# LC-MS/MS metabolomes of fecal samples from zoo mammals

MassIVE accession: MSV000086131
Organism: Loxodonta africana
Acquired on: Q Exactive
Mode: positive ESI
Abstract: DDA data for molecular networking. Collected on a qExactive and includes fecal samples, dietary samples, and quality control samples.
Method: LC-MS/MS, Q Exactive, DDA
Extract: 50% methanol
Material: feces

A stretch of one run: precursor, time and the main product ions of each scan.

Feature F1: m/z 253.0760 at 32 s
84.9596 35
133.0345 55
161.0295 999
179.0402 37
207.0712 141
216.9505 163
216.9869 22
234.9609 223
234.9961 36

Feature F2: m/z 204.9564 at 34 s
90.9766 999
163.0269 52
186.9119 603

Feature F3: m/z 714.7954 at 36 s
80.9478 731
82.9448 264
90.9766 247
96.9218 650
98.9189 453
112.8956 999
114.8931 288
198.8621 201
206.8935 292
208.8907 430
216.9226 635
218.9196 347
224.8648 106
256.8202 290
258.8175 202
264.8519 106
266.8492 270
268.8455 117
274.7913 105
286.7719 105
302.8298 108
318.8041 154

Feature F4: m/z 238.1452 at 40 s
71.9294 25
72.9372 23
90.9477 64
107.9502 60
125.9609 44
131.9507 49
133.9660 49
135.9459 23
145.9661 105
149.9608 121
151.9767 150
163.9767 186
164.9845 120
165.9923 42
167.9936 66
177.9923 999
179.9711 42
180.9035 70
189.9918 50
192.1227 22
208.0031 51

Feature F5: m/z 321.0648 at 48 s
149.0121 39
172.9522 60
172.9921 42
199.0079 174
211.0079 164
222.0126 80
223.0118 107
228.0224 40
228.9798 799
229.0182 999
241.0214 80
246.9866 406
247.0295 31

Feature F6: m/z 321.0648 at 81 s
149.0120 20
199.0073 121
209.0601 33
211.0079 147
221.0108 54
228.0221 34
228.9677 208
229.0184 999
235.0758 20
246.9791 249
247.0290 30
247.0766 76

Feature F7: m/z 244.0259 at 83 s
146.9738 28
158.9806 25
164.9845 132
191.0003 27
202.9702 27
203.0000 158
205.0155 20
214.9398 23
218.9944 35
221.0105 999
244.0254 41

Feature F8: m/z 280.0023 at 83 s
57.0701 31
149.0231 213
150.0273 28
161.9601 22
164.9844 108
177.9927 23
203.0004 84
204.0089 23
205.0382 59
221.0105 999
222.0179 22
238.9766 969
239.0217 92
243.0213 77
244.0262 27

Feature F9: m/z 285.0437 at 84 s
71.0856 37
81.0700 34
154.9816 50
164.9846 245
176.0468 38
191.0009 38
192.9795 109
209.0596 117
211.0077 161
211.0553 330
211.1690 46
214.9395 46
221.0104 423
229.0185 999
235.0752 116
239.0209 220
244.9510 202
247.0761 152
255.0338 638
265.0860 650
267.0331 45
285.0447 323

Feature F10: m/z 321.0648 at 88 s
149.0124 29
154.9823 21
199.0079 184
209.0602 21
211.0077 137
221.0100 70
228.0222 27
228.9686 174
229.0184 999
246.9789 304
247.0745 21

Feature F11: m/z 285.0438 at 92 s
95.0856 41
152.0572 37
154.9819 88
164.9845 148
172.9925 40
180.9971 36
199.0083 147
209.0602 45
211.0082 322
211.0551 283
211.1690 36
221.0103 324
229.0185 999
235.0758 136
239.0209 89
243.0173 61
244.9509 133
247.0163 114
247.0755 109
255.0343 578
265.0857 421
285.0443 318

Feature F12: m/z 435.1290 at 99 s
219.0538 845
237.0643 873
255.0304 999
260.0799 22
273.0407 33
399.1537 78
